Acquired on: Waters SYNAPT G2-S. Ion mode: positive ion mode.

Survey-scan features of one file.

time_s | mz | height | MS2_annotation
72 | 663.4514 | 6.7e5 |
72 | 721.5039 | 6.1e5 |
72 | 701.4070 | 2.5e5 |
72 | 608.3920 | 2.7e4 |
76 | 430.2424 | 1.3e5 | C21H36NO8+
76 | 285.2206 | 2.5e4 |
76 | 267.2101 | 1.0e4 |
76 | 145.1013 | 9.2e3 |
76 | 311.2363 | 8.5e3 |
81 | 385.2727 | 1.3e5 |
81 | 635.4104 | 4.9e4 |
81 | 119.0859 | 4.6e4 |
81 | 611.3538 | 4.4e4 |
81 | 475.2994 | 4.0e4 |
81 | 133.0861 | 3.9e4 |
81 | 283.1742 | 2.7e4 |
81 | 177.1122 | 2.3e4 |
81 | 329.2079 | 1.5e4 |
81 | 699.4051 | 1.5e4 |
84 | 661.4905 | 1.8e5 |
84 | 767.4889 | 4.9e4 |
84 | 709.4500 | 4.3e4 |
84 | 723.4627 | 2.7e4 |
84 | 607.3806 | 2.4e4 |
89 | 769.4661 | 6.7e4 |
89 | 282.2784 | 4.5e4 |
89 | 165.0482 | 4.0e4 |
89 | 748.5370 | 3.6e4 |
89 | 309.2204 | 2.7e4 |
93 | 133.0763 | 1.8e5 |
93 | 332.3301 | 1.2e5 |
93 | 725.5160 | 4.9e4 |
93 | 360.3613 | 3.1e4 |
93 | 783.4894 | 2.0e4 |
93 | 805.4978 | 1.5e4 |
97 | 284.3307 | 2.7e5 |
97 | 304.2992 | 7.1e4 |
97 | 414.3353 | 1.4e4 |
97 | 240.2316 | 1.2e4 |
102 | 806.5668 | 7.1e6 |
102 | 833.5846 | 5.8e5 |
102 | 843.5108 | 3.0e4 |
106 | 796.5217 | 4.5e5 |
106 | 184.0733 | 3.3e5 |
106 | 822.5347 | 1.0e5 |
106 | 794.5057 | 6.8e4 |
106 | 623.5011 | 5.4e4 |
106 | 769.5523 | 3.0e4 |
106 | 125.0000 | 2.0e4 |
106 | 816.4929 | 7.9e3 |
111 | 496.3383 | 4.9e6 | LPC 16:0, C24H50NO7P [M+H]+
111 | 478.3277 | 1.6e5 |
111 | 313.2729 | 7.7e4 |
111 | 502.3273 | 3.8e4 |
111 | 761.3904 | 3.2e4 |
111 | 599.5009 | 3.2e4 |
111 | 805.4157 | 2.8e4 |
111 | 385.2727 | 2.4e4 |
111 | 504.3418 | 2.4e4 |
111 | 550.3286 | 1.9e4 |
111 | 836.5400 | 1.9e4 |
111 | 784.4936 | 1.3e4 |
111 | 809.5152 | 8.1e3 |
115 | 480.2762 | 7.2e5 |
115 | 496.2709 | 1.2e5 |
115 | 463.2691 | 1.1e5 |
115 | 337.2516 | 6.1e4 |
115 | 478.2606 | 4.3e4 |
115 | 365.1564 | 3.7e4 |
115 | 552.2367 | 2.8e4 |
115 | 460.2500 | 2.6e4 |
115 | 321.1303 | 2.0e4 |
115 | 688.3426 | 1.7e4 |
115 | 335.2363 | 1.5e4 |
115 | 126.0222 | 1.1e4 |
115 | 327.2003 | 9.0e3 |
120 | 664.3428 | 1.4e4 |
120 | 277.1040 | 8.6e3 |
132 | 476.3053 | 1.8e4 |
132 | 432.2790 | 1.0e4 |
135 | 629.3124 | 3.5e4 |
135 | 673.3378 | 2.2e4 |
135 | 153.0661 | 1.9e4 |
135 | 564.3564 | 1.7e4 |
135 | 136.0397 | 1.6e4 |
135 | 608.3826 | 1.6e4 |
135 | 652.4089 | 9.3e3 |
140 | 250.0931 | 8.7e4 |
140 | 136.0620 | 5.4e4 |
140 | 717.3634 | 2.3e4 |
140 | 761.3901 | 2.1e4 |
140 | 267.1445 | 1.0e4 |
140 | 696.4350 | 9.6e3 |
140 | 740.4606 | 8.8e3 |
144 | 805.4156 | 1.8e4 |
144 | 849.4418 | 1.7e4 |
144 | 784.4869 | 8.9e3 |
144 | 828.5070 | 7.7e3 |
149 | 285.0976 | 2.0e4 |
153 | 462.2660 | 1.9e6 |
